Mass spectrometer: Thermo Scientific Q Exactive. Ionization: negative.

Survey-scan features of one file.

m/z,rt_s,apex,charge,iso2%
91.022,153,6.6e5,-,-
695.312,153,3.0e6,1,7
199.170,154,1.5e6,1,-
250.145,156,5.1e5,1,-
205.160,158,1.7e7,1,1
365.117,158,3.0e6,1,4
447.064,158,1.4e6,-,-
428.113,158,1.1e6,1,4
265.181,158,6.2e5,1,-
396.348,159,5.3e6,1,3
242.176,159,5.3e5,1,-
165.041,160,1.2e7,1,7
149.009,160,1.9e6,1,7
166.040,160,1.3e6,-,-
171.139,160,7.3e5,1,-
447.041,160,5.3e5,1,13
313.078,160,2.4e7,1,13
297.047,160,5.7e6,1,12
373.045,160,5.7e6,1,15
374.044,160,1.2e6,1,11
298.047,160,1.1e6,-,-
367.212,160,6.8e5,1,-
314.078,161,4.6e6,1,9
91.022,161,3.2e6,-,-
445.353,161,2.8e6,1,4
433.066,161,6.5e5,1,21
417.592,162,2.0e6,1,-
299.026,162,1.6e6,-,-
371.066,162,1.5e6,1,18
361.187,162,1.3e6,1,9
437.239,162,8.2e5,1,-
301.166,162,7.9e5,1,-
417.322,162,2.5e8,1,3
374.245,162,4.2e6,1,3
434.265,162,4.0e6,1,4
437.227,162,2.2e6,1,105
417.048,162,1.9e6,-,-
119.017,162,1.6e6,-,-
359.048,162,1.4e6,1,18
311.295,162,6.1e5,1,-
403.306,163,2.9e6,1,-
80.917,163,6.3e6,-,-
78.919,163,6.0e6,-,-
157.123,163,3.4e6,1,-
417.595,163,1.8e6,1,-
417.053,163,1.4e6,-,-
410.221,163,6.9e5,1,34
115.920,163,4.8e5,-,-
283.264,164,5.3e7,1,2
223.028,164,4.4e7,-,-
224.028,164,6.2e6,-,-
420.296,164,2.4e6,1,-
357.301,164,1.7e6,1,-
723.594,164,7.0e5,1,-
715.609,164,5.4e5,-,-
239.059,164,1.0e8,1,10
393.277,164,1.7e7,1,32
240.059,164,1.6e7,1,7
333.091,164,8.5e6,1,4
192.049,164,5.1e6,-,-
289.101,164,1.3e6,1,-
409.195,164,8.6e5,-,-
299.081,164,6.9e5,1,-
691.400,164,6.9e5,1,-
369.068,164,5.7e5,-,-
401.291,164,4.9e5,1,-
225.025,165,3.9e6,1,-
389.049,165,2.8e6,-,-
695.563,165,1.5e6,1,10
667.531,165,1.3e6,1,-
687.578,165,8.2e5,1,7
365.246,166,1.1e7,1,32
389.534,166,3.7e6,1,-
224.031,166,2.4e6,-,-
392.265,166,1.1e6,-,-
411.193,166,9.4e5,1,-
223.134,166,5.4e5,1,-
389.291,166,4.4e8,1,3
255.233,166,6.7e7,1,1
389.044,166,3.6e6,1,4
329.270,166,2.1e6,-,-
238.941,166,9.2e5,1,-
390.045,166,7.6e5,1,-
659.546,166,7.4e5,1,-
375.275,167,3.0e6,1,-
227.201,167,9.9e5,1,-
73.029,167,4.9e5,-,-
361.259,167,7.8e6,1,3
101.024,167,5.3e5,-,-
389.537,168,3.0e6,-,-
431.301,168,1.2e6,-,-
279.124,168,5.7e5,-,-
413.197,169,1.3e6,1,-
143.107,169,9.8e5,1,-
449.173,169,7.3e5,1,31
315.058,169,5.3e5,-,-
473.217,169,9.6e6,1,4
202.051,170,8.9e5,1,-
101.024,170,8.6e5,-,-
389.533,171,8.8e5,-,-
